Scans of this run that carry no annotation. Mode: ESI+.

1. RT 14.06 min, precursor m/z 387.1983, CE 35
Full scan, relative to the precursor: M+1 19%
118.941 999
225.113 81
268.993 162
369.193 59

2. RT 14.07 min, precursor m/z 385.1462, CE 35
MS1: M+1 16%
116.985 70
119.145 77
163.080 145
181.143 247
187.056 332
205.102 315
210.099 76
212.890 51
219.239 42
223.133 286
246.919 54
261.301 61
269.136 65
295.218 47
308.199 64
310.339 180
331.060 57
339.008 41
349.274 57
356.134 41
367.001 999
375.742 64

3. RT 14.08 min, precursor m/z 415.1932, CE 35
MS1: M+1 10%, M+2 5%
153.007 51
181.125 78
183.054 58
187.059 56
189.242 56
205.253 61
217.045 619
235.102 513
247.191 53
253.045 331
275.127 43
280.856 84
285.294 69
295.182 97
311.052 42
331.157 113
335.198 39
371.246 71
379.148 334
386.977 44
397.197 999
406.399 138

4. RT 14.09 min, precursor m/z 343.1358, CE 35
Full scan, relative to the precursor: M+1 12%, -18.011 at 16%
158.055 80
168.926 123
181.165 508
213.043 94
220.997 173
244.875 216
255.008 336
260.740 195
267.182 317
270.883 275
272.155 168
274.149 174
281.273 283
283.171 65
285.176 73
285.883 150
297.346 95
298.232 359
299.087 66
315.339 102
325.291 999
327.072 175

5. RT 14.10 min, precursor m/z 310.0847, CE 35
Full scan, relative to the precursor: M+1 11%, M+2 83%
130.926 94
145.022 31
161.914 129
162.988 230
179.941 999
181.006 468
234.008 180
234.929 87
244.924 27
277.967 43
291.093 34
292.032 117
301.177 45

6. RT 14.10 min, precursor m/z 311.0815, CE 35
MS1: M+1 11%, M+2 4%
145.962 23
162.915 194
163.950 269
180.945 836
181.978 999
183.034 29
234.999 50
236.102 221
276.124 29
294.192 143

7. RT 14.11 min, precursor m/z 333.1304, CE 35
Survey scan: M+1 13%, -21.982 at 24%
108.988 25
152.968 75
171.053 95
315.130 999

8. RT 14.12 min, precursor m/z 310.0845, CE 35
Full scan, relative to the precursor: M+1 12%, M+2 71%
131.003 87
161.959 120
162.944 247
179.971 999
180.987 489
234.105 155
235.040 77
244.916 30
246.144 24
272.047 32
278.026 44
291.099 30
292.021 123
301.025 111

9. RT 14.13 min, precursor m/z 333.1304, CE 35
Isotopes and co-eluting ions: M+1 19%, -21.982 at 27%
109.048 23
153.045 72
171.000 89
315.113 999

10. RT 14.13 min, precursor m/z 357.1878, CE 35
118.053 40
132.907 88
149.097 40
156.910 54
161.024 611
175.023 81
176.952 597
182.874 56
195.095 999
216.990 753
235.147 739
237.084 54
267.013 30
293.094 35
297.056 65
311.290 53
313.013 65
321.244 81
329.292 33
338.666 198
339.281 570
348.137 70

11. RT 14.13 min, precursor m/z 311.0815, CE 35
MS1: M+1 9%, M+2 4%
144.918 31
145.978 24
162.911 216
163.991 300
165.035 26
180.997 997
181.987 999
183.027 45
235.174 86
236.040 243
276.122 37
294.031 159

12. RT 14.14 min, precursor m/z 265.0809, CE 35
130.845 31
134.888 42
148.986 35
219.078 60
228.868 423
246.959 999

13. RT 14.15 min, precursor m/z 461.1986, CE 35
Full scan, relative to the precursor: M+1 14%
193.121 162
194.979 50
206.942 33
213.107 35
237.221 35
246.002 46
247.184 292
255.258 97
281.013 132
299.172 170
325.056 48
329.259 34
331.141 66
341.080 69
361.334 80
383.069 58
407.329 62
407.950 62
417.245 999
425.001 111
425.948 77
443.229 259

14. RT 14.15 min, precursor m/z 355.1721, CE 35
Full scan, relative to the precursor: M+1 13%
117.939 37
119.135 49
131.114 36
133.031 38
160.898 285
175.016 46
177.023 608
182.985 168
195.080 999
199.057 68
209.262 42
217.108 794
225.117 52
235.157 814
259.004 66
293.181 40
298.731 36
311.244 156
313.383 128
321.053 57
338.357 130
339.189 617

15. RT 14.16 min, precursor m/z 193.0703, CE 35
89.054 24
101.024 21
129.063 77
133.008 27
135.000 39
146.935 999
149.105 27
150.994 23
156.950 317
165.048 132
175.028 653

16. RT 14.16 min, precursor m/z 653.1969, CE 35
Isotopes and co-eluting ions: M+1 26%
310.937 296
314.829 120
354.880 103
373.121 104
383.002 138
389.420 227
393.340 103
435.391 169
460.933 118
476.932 219
479.269 134
488.721 131
490.969 411
493.790 219
506.770 230
554.757 100
567.231 114
577.084 100
615.464 269
616.809 143
618.957 110
635.183 999

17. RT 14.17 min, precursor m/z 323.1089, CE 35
119.037 47
147.109 53
161.014 49
165.085 69
175.186 53
181.066 284
188.843 54
193.087 491
197.001 33
199.109 46
207.098 436
215.069 54
230.906 36
232.979 457
251.031 107
260.879 850
263.130 52
277.050 261
286.965 329
291.145 75
295.195 84
304.981 999

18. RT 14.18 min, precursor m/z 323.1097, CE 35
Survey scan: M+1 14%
119.015 72
161.035 92
165.017 47
181.040 310
193.049 527
205.089 64
207.185 360
214.975 79
233.009 315
247.176 31
251.105 54
261.028 888
273.060 21
276.981 373
283.159 22
287.047 322
291.136 97
295.217 132
305.056 999

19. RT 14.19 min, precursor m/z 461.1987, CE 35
193.138 114
207.126 133
213.027 115
247.095 359
248.856 144
250.023 44
255.234 61
280.965 111
298.870 472
324.745 70
329.168 120
341.220 69
343.222 52
361.171 125
363.206 66
389.111 69
389.936 56
406.949 56
407.841 122
417.208 999
424.847 133
443.136 275

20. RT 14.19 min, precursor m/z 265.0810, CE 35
130.969 36
135.006 41
149.110 57
219.039 82
229.000 482
247.019 999

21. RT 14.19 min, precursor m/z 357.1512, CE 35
118.059 78
131.015 63
160.965 657
164.961 85
177.043 516
195.056 999
198.919 90
204.979 49
217.056 550
235.129 878
236.288 49
252.979 47
255.086 100
271.052 49
281.350 55
292.699 72
311.104 247
313.256 108
315.301 59
321.044 92
333.878 48
339.236 388

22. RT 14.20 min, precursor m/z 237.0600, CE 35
107.011 24
151.047 108
166.021 999
167.100 80
177.066 45
179.116 23
180.097 44
191.060 168
193.029 45
195.194 26
200.959 51
207.188 23
209.153 57
219.093 210
221.231 67

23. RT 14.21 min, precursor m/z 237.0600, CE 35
123.103 22
150.964 78
156.093 34
166.080 999
167.041 31
175.120 27
179.096 40
180.027 61
191.045 182
193.084 23
201.034 31
206.970 21
209.094 31
217.062 28
219.013 267

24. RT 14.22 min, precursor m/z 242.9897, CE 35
84.971 186
98.947 33
117.093 23
126.990 28
129.085 226
145.105 132
152.957 27
158.972 25
165.104 79
169.167 39
183.104 49
197.031 999
199.069 38
215.159 51
224.063 188
225.045 601

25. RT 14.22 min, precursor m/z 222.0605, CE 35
105.937 34
112.966 847
123.117 62
130.059 52
137.074 32
143.039 117
152.120 151
157.106 30
169.007 912
175.117 229
176.029 114
185.056 315
194.119 39
203.224 289
204.028 999

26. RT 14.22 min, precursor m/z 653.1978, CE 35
247.023 274
278.926 198
301.305 190
311.236 999
315.130 137
342.817 224
355.048 174
356.911 137
389.247 553
431.125 454
449.696 119
458.164 231
458.879 346
472.800 237
490.873 343
519.235 120
520.990 325
581.334 120
617.196 235
618.990 315
633.288 146
635.083 507

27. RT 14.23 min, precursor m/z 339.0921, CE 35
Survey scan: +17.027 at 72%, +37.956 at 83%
130.952 98
135.048 71
190.958 151
201.127 23
203.256 32
204.971 35
209.048 165
219.126 23
237.108 35
241.935 26
250.925 39
271.860 79
277.192 144
282.896 57
285.146 32
293.093 114
295.211 117
297.113 37
303.024 364
311.140 183
321.025 999
324.034 32

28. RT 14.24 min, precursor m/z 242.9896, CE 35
84.984 266
99.064 55
127.020 39
129.003 277
145.101 115
158.968 50
165.039 148
169.092 51
183.089 43
188.836 30
197.044 999
198.101 42
199.253 31
215.276 88
225.071 647

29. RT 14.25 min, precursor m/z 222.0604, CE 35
112.980 654
123.061 28
129.884 23
142.975 84
151.983 117
168.984 542
175.131 111
204.089 485
204.859 999

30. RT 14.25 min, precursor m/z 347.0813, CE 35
227.128 37
271.038 420
301.200 26
329.029 999

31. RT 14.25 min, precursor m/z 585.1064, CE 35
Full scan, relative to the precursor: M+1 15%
243.015 165
287.026 140
340.980 126
379.233 164
381.162 999
392.993 190
405.059 155
409.126 359
422.910 376
451.063 182
455.020 172
469.216 155
480.953 99
493.146 189
495.158 124
511.203 106
513.176 102
525.018 125
548.793 101
561.071 94
566.283 268
567.101 984

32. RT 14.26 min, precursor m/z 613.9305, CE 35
185.154 273
246.923 295
350.060 322
391.389 448
409.412 506
410.296 406
438.090 577
442.213 311
451.181 602
460.998 327
479.560 375
481.180 505
481.917 296
483.911 474
504.980 467
523.031 300
524.234 386
569.219 460
570.562 686
577.134 396
595.259 999
596.200 529

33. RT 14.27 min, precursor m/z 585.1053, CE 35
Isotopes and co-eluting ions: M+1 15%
287.265 78
304.878 77
319.123 89
321.113 117
363.298 70
381.075 928
393.139 80
404.900 155
409.067 338
420.697 95
423.123 204
431.050 70
451.016 96
453.209 368
493.062 300
495.264 105
512.828 76
522.976 104
549.156 236
564.914 76
567.137 999
576.924 76

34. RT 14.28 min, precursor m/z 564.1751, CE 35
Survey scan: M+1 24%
205.135 518
268.832 233
324.813 447
338.107 309
343.152 226
349.120 453
354.401 284
360.065 704
387.041 256
388.011 420
415.294 213
429.846 333
431.362 269
453.056 365
462.248 369
466.277 341
475.890 290
483.161 333
504.058 260
518.215 286
545.041 666
546.073 999

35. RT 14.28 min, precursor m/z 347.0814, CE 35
199.042 21
227.110 41
270.008 21
271.053 410
301.047 29
328.334 108
329.108 999

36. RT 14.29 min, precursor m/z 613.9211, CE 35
227.251 155
291.273 140
359.189 87
394.937 256
398.283 138
407.422 117
409.025 128
417.027 93
421.949 292
432.057 159
438.259 204
442.198 87
451.039 447
451.869 132
481.190 360
489.437 159
491.102 122
524.876 116
537.275 96
553.875 124
595.185 999
596.414 117

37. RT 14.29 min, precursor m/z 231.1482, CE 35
70.926 170
114.978 32
125.041 71
127.009 38
142.969 999
170.979 105
185.201 24
212.974 136

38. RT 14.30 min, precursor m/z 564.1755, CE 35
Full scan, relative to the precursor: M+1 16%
221.043 280
254.962 330
322.832 137
335.025 85
349.100 92
353.144 74
354.260 169
360.084 999
360.810 95
366.896 240
374.031 253
392.979 83
402.700 94
433.332 94
434.342 83
443.984 91
482.396 114
519.301 107
527.554 104
545.436 113
546.246 515
547.454 87

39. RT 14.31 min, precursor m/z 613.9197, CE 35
245.222 236
252.992 472
273.294 221
293.178 477
355.422 274
410.310 273
414.212 216
421.859 999
430.284 352
431.127 206
437.735 789
438.343 232
449.182 262
480.167 276
481.434 420
511.105 655
512.891 206
531.120 281
533.285 321
553.405 419
595.115 372
596.299 741

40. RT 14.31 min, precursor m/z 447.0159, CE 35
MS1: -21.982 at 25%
199.123 189
239.211 174
248.993 162
267.270 147
284.108 139
285.276 525
291.095 112
295.266 520
314.234 123
331.386 93
344.231 89
349.178 251
355.023 384
357.203 103
358.776 169
375.120 89
385.229 97
386.288 96
386.965 98
393.072 226
410.670 217
429.106 999

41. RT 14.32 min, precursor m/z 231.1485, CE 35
70.962 164
114.998 44
125.026 87
127.041 29
143.002 999
170.972 113
185.095 31
213.077 83

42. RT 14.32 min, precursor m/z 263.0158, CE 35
118.917 49
123.051 29
130.038 58
131.102 117
147.039 22
149.045 51
164.139 44
174.923 46
185.030 62
191.200 46
198.961 23
201.069 84
206.085 24
215.103 33
216.157 27
217.027 518
219.172 100
226.987 147
230.990 54
235.086 81
245.135 999
246.883 43

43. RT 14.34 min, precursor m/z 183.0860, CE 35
68.935 36
98.929 25
110.979 36
128.992 113
146.970 613
164.941 999

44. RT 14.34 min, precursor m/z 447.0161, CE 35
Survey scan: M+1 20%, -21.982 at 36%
151.084 52
231.149 93
242.954 120
275.055 74
285.132 275
294.308 80
295.164 191
311.884 39
313.253 59
314.258 76
317.246 111
329.104 74
330.912 45
349.008 51
355.136 462
357.702 43
363.100 44
375.009 108
384.731 66
393.123 85
403.325 56
428.969 999

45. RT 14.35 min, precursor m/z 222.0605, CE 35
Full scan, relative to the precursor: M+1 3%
107.060 23
112.989 103
152.026 29
162.897 24
168.915 91
170.013 40
177.077 54
186.829 999
187.932 473
204.847 448
205.917 57
207.019 35

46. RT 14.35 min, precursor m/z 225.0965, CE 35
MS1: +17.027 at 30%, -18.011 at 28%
86.973 77
94.927 57
103.077 37
104.887 50
120.977 93
123.094 34
137.149 24
147.015 119
151.085 26
162.966 47
165.054 178
179.096 508
183.120 71
186.974 25
188.904 197
189.850 61
193.249 32
195.133 27
197.042 112
207.087 999
208.045 32
209.058 54

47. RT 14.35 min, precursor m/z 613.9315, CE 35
357.134 453
407.148 501
407.833 418
409.156 460
410.274 496
421.839 695
438.082 587
446.135 398
451.032 303
452.101 999
461.463 322
465.028 282
479.223 234
479.939 494
482.232 522
491.190 604
523.443 371
536.069 419
571.283 248
578.204 466
595.187 331
596.298 892

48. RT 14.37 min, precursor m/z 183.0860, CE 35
68.958 41
99.011 32
110.978 32
128.915 121
141.971 40
146.944 583
164.905 999

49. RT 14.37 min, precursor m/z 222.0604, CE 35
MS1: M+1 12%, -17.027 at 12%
106.898 40
112.966 114
113.995 34
151.986 27
163.133 25
168.963 116
169.916 61
177.076 47
186.044 89
186.814 999
187.849 588
194.994 29
204.861 433
205.817 76
207.056 50

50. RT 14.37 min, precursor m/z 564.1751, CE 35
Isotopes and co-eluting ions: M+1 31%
183.012 131
222.761 94
245.126 147
271.259 147
281.100 94
296.849 158
306.926 203
323.662 79
353.193 134
355.189 83
361.029 999
373.348 127
384.955 211
403.260 235
423.474 188
430.964 167
433.350 82
449.168 83
503.148 79
529.273 89
547.022 408
548.364 122

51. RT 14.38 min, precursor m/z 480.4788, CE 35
157.806 61
229.260 142
242.796 102
260.968 57
276.163 233
305.050 999
319.303 61
333.005 92
335.381 242
338.082 75
346.161 112
361.765 78
365.170 50
400.718 51
421.733 86
434.137 54
436.191 52
437.042 471
444.003 114
449.796 69
462.036 679
463.245 275

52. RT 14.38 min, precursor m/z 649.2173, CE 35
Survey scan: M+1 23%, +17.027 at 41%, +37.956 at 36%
253.297 222
276.119 136
307.059 217
342.658 88
351.089 82
364.895 320
367.205 190
421.148 119
445.072 999
458.710 172
467.186 111
473.143 190
475.347 122
483.171 157
487.231 367
500.986 156
512.917 89
516.779 168
537.060 107
547.488 233
551.381 114
631.296 98

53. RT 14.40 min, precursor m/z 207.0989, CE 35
89.049 39
103.063 20
127.066 30
128.948 43
133.056 69
134.947 208
143.019 40
145.089 45
146.954 122
150.999 154
160.975 475
163.048 23
164.889 24
171.128 273
175.053 85
176.014 25
178.884 53
189.063 999

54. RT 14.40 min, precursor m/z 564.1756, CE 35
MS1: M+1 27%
223.176 104
255.931 104
353.125 416
358.940 104
359.708 132
361.013 999
379.413 145
388.946 460
402.955 518
429.323 126
431.269 174
433.106 325
446.897 302
461.829 106
463.385 296
467.247 867
512.306 119
520.803 164
546.531 264
547.162 798
555.271 303
556.297 148

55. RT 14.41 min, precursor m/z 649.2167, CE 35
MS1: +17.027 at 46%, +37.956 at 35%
255.149 155
284.812 259
325.271 330
349.018 155
361.141 139
381.192 145
383.164 121
395.210 244
426.458 389
444.983 999
458.554 217
473.169 132
474.828 100
498.989 154
514.942 114
516.361 371
535.130 220
539.592 293
557.912 142
587.432 237
613.127 238
631.141 908

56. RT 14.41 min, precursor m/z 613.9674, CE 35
286.749 86
321.374 76
335.112 164
379.725 82
383.161 89
392.240 133
409.134 204
410.029 999
422.046 102
431.988 82
433.846 231
436.168 181
437.755 260
464.030 76
466.058 145
480.269 119
482.131 128
499.813 83
511.043 103
570.535 200
595.133 224
596.220 312

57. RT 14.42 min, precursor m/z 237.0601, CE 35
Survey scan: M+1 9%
69.919 43
107.977 30
112.873 56
124.027 163
152.172 60
163.837 132
166.031 699
167.063 999
167.983 131
176.159 49
183.018 40
186.929 88
192.051 663
196.983 83
202.889 73
204.761 187
206.068 142
207.095 39
210.000 93
211.184 50
220.091 865
221.012 57

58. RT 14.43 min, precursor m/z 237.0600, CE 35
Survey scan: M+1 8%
96.125 20
102.132 42
117.007 49
151.082 195
151.955 40
165.825 280
167.037 692
168.133 213
171.118 73
177.982 49
179.933 31
192.031 716
192.873 73
194.024 194
196.085 120
206.952 98
210.027 107
218.947 134
220.026 999
221.213 80

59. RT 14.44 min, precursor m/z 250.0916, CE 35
119.140 208
119.950 165
131.031 185
133.064 92
136.042 768
151.886 148
170.152 124
178.088 156
182.083 253
186.091 68
187.813 184
203.133 719
204.252 712
206.066 410
222.911 164
232.116 999
235.138 436
241.114 100

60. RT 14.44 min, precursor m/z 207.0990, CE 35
89.005 38
117.007 22
129.071 36
132.947 81
135.082 205
144.988 27
146.901 76
150.991 156
160.951 330
170.985 244
175.053 55
175.952 36
179.017 63
189.013 999

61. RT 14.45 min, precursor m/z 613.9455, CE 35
232.909 398
234.020 182
255.021 291
256.189 155
289.102 169
394.039 128
409.157 662
410.093 999
422.172 393
437.973 425
448.220 209
450.925 363
452.344 285
481.317 258
487.182 170
488.490 183
496.038 182
511.902 450
595.325 220
596.123 324

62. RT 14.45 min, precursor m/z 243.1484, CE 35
70.986 22
85.049 165
99.130 22
129.097 246
145.017 161
153.041 26
158.973 33
169.017 68
197.140 999
206.960 25
215.033 52
225.063 268

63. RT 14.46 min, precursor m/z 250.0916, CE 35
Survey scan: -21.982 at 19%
119.098 441
135.046 250
135.981 227
138.116 159
145.962 132
166.131 98
167.142 174
173.962 189
175.122 140
177.866 205
180.100 249
188.042 212
191.087 193
193.168 215
203.079 999
204.102 976
205.981 140
220.109 219
222.256 383
223.041 84
232.083 823
232.765 87

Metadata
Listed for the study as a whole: Petroselinum crispum, blank sample
Acquired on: LTQ-FT (Thermo Fisher Scientific)
This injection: tissue: shoot; cultivar: Paramount; organism: Petroselinum crispum; treatment: greenhouse grown, 15N labeled
Dataset: LC-MS analysis of parsley
Accession: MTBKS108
